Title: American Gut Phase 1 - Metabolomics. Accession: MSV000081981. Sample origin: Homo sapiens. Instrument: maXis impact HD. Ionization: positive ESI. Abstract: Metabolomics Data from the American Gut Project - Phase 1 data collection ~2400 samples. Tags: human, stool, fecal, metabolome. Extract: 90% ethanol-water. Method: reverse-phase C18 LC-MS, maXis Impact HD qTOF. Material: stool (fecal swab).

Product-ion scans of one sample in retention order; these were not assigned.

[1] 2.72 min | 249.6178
<peaks>
124.0364 110,
145.0133 241,
161.0595 365,
183.0789 362,
189.0415 383,
196.0882 220,
205.0945 410,
207.0535 220,
219.0795 127,
225.0611 131,
227.1043 999,
233.0678 413,
234.0237 100,
234.0705 152
</peaks>

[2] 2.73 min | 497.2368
<peaks>
437.2357 87,
495.2402 999,
497.2349 244
</peaks>

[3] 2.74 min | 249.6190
<peaks>
119.0033 188,
139.0512 590,
152.0609 201,
160.9814 163,
161.0691 302,
163.0269 289,
183.0783 415,
189.0405 622,
205.0938 352,
207.0509 295,
227.1016 999,
227.9496 170,
230.9499 251,
233.0743 691
</peaks>

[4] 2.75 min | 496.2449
<peaks>
437.2313 373,
438.2385 77,
496.2466 999
</peaks>

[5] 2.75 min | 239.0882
<peaks>
85.0974 68,
107.0654 60,
118.0829 68,
132.9573 126,
136.9306 45,
154.9483 124,
155.0637 87,
174.0126 60,
174.9610 58,
221.0496 68,
239.0892 999
</peaks>

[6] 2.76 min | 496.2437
<peaks>
145.0977 47,
185.0897 43,
200.1049 45,
206.9987 64,
251.9620 67,
302.8868 45,
305.1586 50,
401.7659 48,
437.2361 620,
438.1981 43,
438.2450 59,
463.1043 76,
473.9294 83,
496.2476 999
</peaks>

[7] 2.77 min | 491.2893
<peaks>
89.0567 246,
103.0374 382,
131.0673 170,
133.0852 447,
147.0634 216,
191.0866 322,
192.9256 140,
235.1096 163,
251.1590 140,
324.0139 144,
437.2294 480,
473.2566 999,
474.2578 235,
491.2924 204
</peaks>

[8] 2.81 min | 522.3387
<peaks>
87.0428 35,
89.0588 464,
131.0704 33,
133.0847 460,
177.1107 208,
221.1374 65,
265.1622 38,
309.1910 38,
459.2815 52,
503.3055 999,
504.3094 298,
505.3136 59,
520.3328 961,
522.3389 60
</peaks>

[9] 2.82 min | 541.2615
<peaks>
481.2555 82,
539.2668 999,
541.2615 643
</peaks>

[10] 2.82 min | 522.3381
<peaks>
87.0427 59,
89.0582 525,
131.0696 37,
133.0849 524,
177.1112 231,
221.1392 39,
265.1640 55,
309.1929 45,
503.3069 979,
504.3093 208,
505.3171 68,
520.2739 34,
520.3331 999,
522.3375 56
</peaks>

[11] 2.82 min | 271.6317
<peaks>
89.0572 253,
117.0319 205,
132.0576 234,
145.0156 312,
152.0584 253,
157.9922 180,
163.0233 190,
189.0462 312,
207.0545 999,
227.1056 404,
233.0663 268,
242.0322 205,
249.1225 697,
251.0791 312
</peaks>

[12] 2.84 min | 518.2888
<peaks>
87.0421 64,
89.0584 838,
103.0375 155,
131.0691 80,
133.0858 671,
147.0658 94,
175.0970 67,
177.1115 277,
221.1354 92,
265.1648 97,
309.1914 117,
503.3047 999,
504.3128 129,
518.2838 85
</peaks>

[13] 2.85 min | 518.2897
<peaks>
87.0420 178,
89.0590 474,
90.0606 92,
103.0366 302,
131.0696 120,
133.0848 999,
177.1118 319,
178.1156 106,
235.1221 124,
283.1706 96,
415.2607 94,
503.3023 861,
504.3102 207,
518.2870 112
</peaks>

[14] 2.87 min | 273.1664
<peaks>
89.0547 72,
146.0942 83,
173.0018 77,
189.0435 129,
227.0630 60,
231.0467 55,
256.2991 63,
273.1654 999
</peaks>

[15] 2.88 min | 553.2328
<peaks>
107.0467 211,
134.0863 386,
158.0814 211,
267.0902 226,
312.0871 233,
385.8297 241,
394.7291 248,
437.2330 335,
438.2368 233,
468.9886 306,
490.5053 241,
495.2039 248,
495.2423 999,
497.2462 459
</peaks>

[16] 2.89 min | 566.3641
<peaks>
87.0444 34,
89.0587 466,
133.0845 409,
177.1117 149,
221.1373 56,
265.1630 32,
547.3327 638,
548.3361 155,
549.3317 34,
564.3598 999,
566.3711 76
</peaks>

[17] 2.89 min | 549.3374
<peaks>
87.0422 108,
89.0586 844,
133.0846 878,
134.0869 80,
175.0950 53,
177.1109 463,
178.1171 57,
221.1362 160,
265.1640 115,
309.1917 74,
397.2366 45,
503.3031 66,
547.3326 999,
549.3371 60
</peaks>

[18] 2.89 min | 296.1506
<peaks>
101.0566 232,
119.0243 224,
142.0237 344,
158.1091 232,
163.0267 232,
198.0966 258,
205.0911 215,
214.9292 215,
220.0855 353,
235.1597 301,
252.9962 293,
265.0436 284,
277.1043 293,
294.1453 999
</peaks>

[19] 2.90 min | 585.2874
<peaks>
525.2884 68,
583.2176 39,
583.2926 999,
585.2891 530
</peaks>

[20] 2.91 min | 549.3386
<peaks>
89.0589 920,
133.0844 999,
134.0896 64,
175.0955 51,
177.1113 571,
178.1175 59,
221.1396 163,
265.1631 91,
266.1693 52,
309.1869 55,
353.2166 70,
397.2415 62,
503.3108 56,
547.3344 981
</peaks>

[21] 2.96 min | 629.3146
<peaks>
236.9059 29,
305.3193 32,
345.9967 29,
438.7190 35,
446.9341 30,
463.2682 29,
481.9887 29,
514.5323 28,
543.2491 28,
569.5382 30,
625.2654 28,
627.2527 59,
627.3209 403,
629.3135 999
</peaks>

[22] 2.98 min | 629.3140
<peaks>
171.1170 25,
215.1395 29,
274.1239 32,
315.1475 33,
384.0348 28,
510.1197 28,
536.2099 26,
569.3074 44,
613.3376 27,
619.1673 28,
627.2274 34,
627.3197 764,
629.3178 999
</peaks>

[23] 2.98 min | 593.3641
<peaks>
87.0430 89,
89.0583 531,
131.0691 82,
133.0846 690,
134.0878 61,
177.1110 443,
221.1393 118,
265.1634 85,
309.1872 72,
353.2179 64,
441.2663 55,
547.3310 53,
591.3608 999,
593.3578 58
</peaks>

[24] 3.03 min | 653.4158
<peaks>
87.0428 105,
88.0473 58,
89.0588 792,
133.0845 999,
135.1025 60,
177.1107 300,
178.1174 58,
221.1400 129,
397.2396 54,
455.0733 54,
547.3419 54,
635.3851 930,
636.3893 310,
653.4180 844
</peaks>

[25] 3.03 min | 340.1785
<peaks>
134.0856 22,
144.0771 30,
167.0955 16,
175.0620 17,
214.9324 20,
217.0936 16,
225.9525 15,
278.0949 15,
281.9944 15,
291.0553 16,
330.2043 22,
337.1720 22,
338.1715 43,
340.1778 999
</peaks>

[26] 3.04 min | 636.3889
<peaks>
87.0441 83,
89.0584 999,
133.0851 945,
175.0927 98,
177.1114 713,
179.1272 72,
221.1364 172,
265.1629 140,
353.2165 84,
397.2496 65,
485.2928 71,
529.3268 65,
547.3289 71,
636.3865 512
</peaks>

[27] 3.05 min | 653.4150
<peaks>
89.0585 960,
131.0699 127,
133.0849 999,
134.0892 79,
177.1113 420,
221.1367 65,
265.1604 72,
266.1729 68,
309.1872 76,
327.2019 71,
635.3870 814,
636.3911 262,
637.3812 98,
653.4148 728
</peaks>

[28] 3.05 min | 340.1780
<peaks>
89.0615 27,
111.0459 27,
136.0686 21,
144.0739 49,
169.0869 20,
177.1109 30,
207.0526 24,
207.1634 23,
219.0791 24,
221.9556 28,
270.8331 20,
280.0364 25,
287.1454 27,
340.1770 999
</peaks>

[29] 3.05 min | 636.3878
<peaks>
87.0427 63,
89.0584 834,
133.0856 999,
177.1128 446,
178.1125 87,
221.1398 191,
239.1516 64,
265.1645 124,
309.1974 60,
310.1912 74,
353.2164 157,
371.2267 87,
525.2932 64,
636.3881 492
</peaks>

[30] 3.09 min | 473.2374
<peaks>
131.1312 96,
141.0019 83,
166.9952 83,
221.1021 112,
223.0756 94,
255.1045 146,
277.1385 101,
297.1151 127,
377.8381 107,
392.4200 143,
424.1153 86,
425.7608 112,
471.2094 88,
473.2376 999
</peaks>
